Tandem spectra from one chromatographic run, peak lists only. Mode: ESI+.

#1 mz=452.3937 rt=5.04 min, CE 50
{66.8923, 90} {89.0599, 100}
{385.8111, 85} {435.1021, 97}

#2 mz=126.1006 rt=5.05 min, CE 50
{96.9558, 4} {99.0902, 9}
{109.0742, 38} {126.1008, 100}

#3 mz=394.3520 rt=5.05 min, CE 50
{54.2175, 74} {221.1287, 68}
{394.3480, 100}

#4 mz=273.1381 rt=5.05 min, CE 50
{50.7155, 44} {91.3459, 46}
{102.2236, 48} {180.0806, 100}
{193.8412, 45} {273.1365, 59}

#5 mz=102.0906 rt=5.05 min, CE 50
{52.9621, 74} {74.0964, 81}
{102.0916, 100}

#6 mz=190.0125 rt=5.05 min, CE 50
{43.3924, 79} {46.7286, 100}
{53.7440, 99} {66.8352, 94}
{72.0482, 94} {158.4542, 96}
{172.9069, 85}

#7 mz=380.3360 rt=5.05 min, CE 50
{50.1725, 89} {52.2995, 100}
{61.1534, 96} {71.4971, 85}
{229.5102, 100}

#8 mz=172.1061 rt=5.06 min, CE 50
{58.0652, 2} {67.0542, 2}
{109.0744, 11} {109.1016, 3}
{126.1008, 100} {137.0695, 2}

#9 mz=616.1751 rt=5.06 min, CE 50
{467.0918, 2} {468.1025, 4}
{469.1108, 1} {481.1133, 2}
{482.1186, 7} {483.1258, 11}
{496.1306, 3} {497.1415, 37}
{498.1497, 61} {557.1627, 61}
{616.1757, 100}

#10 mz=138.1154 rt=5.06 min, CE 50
{47.0532, 17} {57.9879, 6}
{91.1067, 100} {92.1104, 32}

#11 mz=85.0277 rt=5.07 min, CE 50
{46.2626, 4} {48.5492, 4}
{49.6082, 4} {57.0334, 11}
{68.6968, 4} {80.3734, 4}
{85.0283, 100}

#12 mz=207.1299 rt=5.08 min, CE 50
{60.0808, 35} {85.0287, 99}
{86.0319, 93} {87.0328, 100}
{88.0361, 73} {192.0369, 26}
{207.1312, 28}

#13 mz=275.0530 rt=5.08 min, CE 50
{77.0957, 73} {88.0838, 100}
{89.0196, 81} {120.9016, 80}
{270.0529, 72}

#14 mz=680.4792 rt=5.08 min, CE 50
{80.6296, 89} {118.7744, 99}
{168.7582, 99} {583.4162, 100}

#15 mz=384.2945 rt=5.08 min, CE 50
{55.1832, 70} {59.0490, 100}
{65.4758, 74} {72.1807, 82}
{76.7774, 67} {79.9022, 81}
{138.4643, 68} {179.3850, 76}
{219.7467, 82}

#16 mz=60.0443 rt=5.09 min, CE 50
{42.0338, 1} {43.0178, 36}
{60.0443, 100}

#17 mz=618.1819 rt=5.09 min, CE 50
{104.1444, 12} {106.1005, 11}
{127.0018, 11} {348.4153, 16}
{427.1055, 12} {486.1163, 16}
{500.1514, 25} {501.1411, 100}
{560.1518, 67}

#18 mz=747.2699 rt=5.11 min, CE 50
{203.8684, 3} {247.1059, 4}
{468.1013, 6} {482.1146, 5}
{483.1268, 10} {497.1418, 32}
{498.1501, 51} {557.1627, 77}
{616.1757, 100} {616.3015, 5}

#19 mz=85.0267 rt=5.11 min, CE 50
{44.2231, 4} {55.4726, 4}
{57.0335, 6} {58.2973, 4}
{85.0283, 100}

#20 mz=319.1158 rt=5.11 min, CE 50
{55.8168, 87} {57.7276, 82}
{75.3752, 92} {120.2359, 84}
{151.7199, 100}

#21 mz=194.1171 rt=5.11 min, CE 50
{58.0651, 45} {62.9983, 34}
{111.9592, 33} {120.8516, 33}
{135.0444, 100} {194.1180, 41}

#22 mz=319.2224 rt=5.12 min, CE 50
{71.1503, 80} {81.2686, 84}
{91.2388, 82} {94.5120, 100}
{103.4976, 91}

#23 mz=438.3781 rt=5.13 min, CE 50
{96.4566, 85} {152.6163, 100}
{373.5077, 99}

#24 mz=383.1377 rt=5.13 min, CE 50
{51.0247, 100} {60.3645, 98}
{62.5059, 87} {66.7068, 81}
{75.4700, 88} {127.0325, 93}
{147.4163, 98} {338.8413, 99}

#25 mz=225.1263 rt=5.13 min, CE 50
{83.5448, 100} {107.9695, 89}
{117.8816, 87} {168.0685, 93}

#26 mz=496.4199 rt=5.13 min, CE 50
{60.5669, 79} {66.2825, 73}
{157.5058, 75} {248.2684, 74}
{254.1222, 79} {307.7641, 85}
{365.4819, 100}

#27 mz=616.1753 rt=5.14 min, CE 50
{467.0942, 3} {468.1040, 6}
{469.1119, 2} {481.1113, 3}
{482.1177, 9} {483.1267, 15}
{484.1336, 2} {496.1366, 4}
{497.1418, 48} {498.1498, 77}
{557.1629, 75} {616.1758, 100}

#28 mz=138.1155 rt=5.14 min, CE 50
{41.9122, 5} {47.0532, 12}
{78.0991, 6} {91.1067, 100}
{92.1101, 47} {138.1168, 5}

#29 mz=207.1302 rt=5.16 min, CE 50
{60.0812, 32} {85.0285, 100}
{86.0318, 66} {87.0332, 77}
{88.0361, 63} {149.8872, 29}
{207.1309, 32}

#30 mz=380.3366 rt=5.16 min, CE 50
{123.9517, 80} {138.1278, 85}
{147.1191, 88} {214.0375, 100}

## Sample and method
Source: Homo sapiens (uninfected)
Acquired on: Thermo Orbitrap Exploris 240
Run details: treatment: vehicle (DMSO); time: 8 h; health: uninfected; material: red blood cells; chromatography: HILIC; Atlantis Premier BEH Z-HILIC (100 x 2.1mm, 1.7um)
Project: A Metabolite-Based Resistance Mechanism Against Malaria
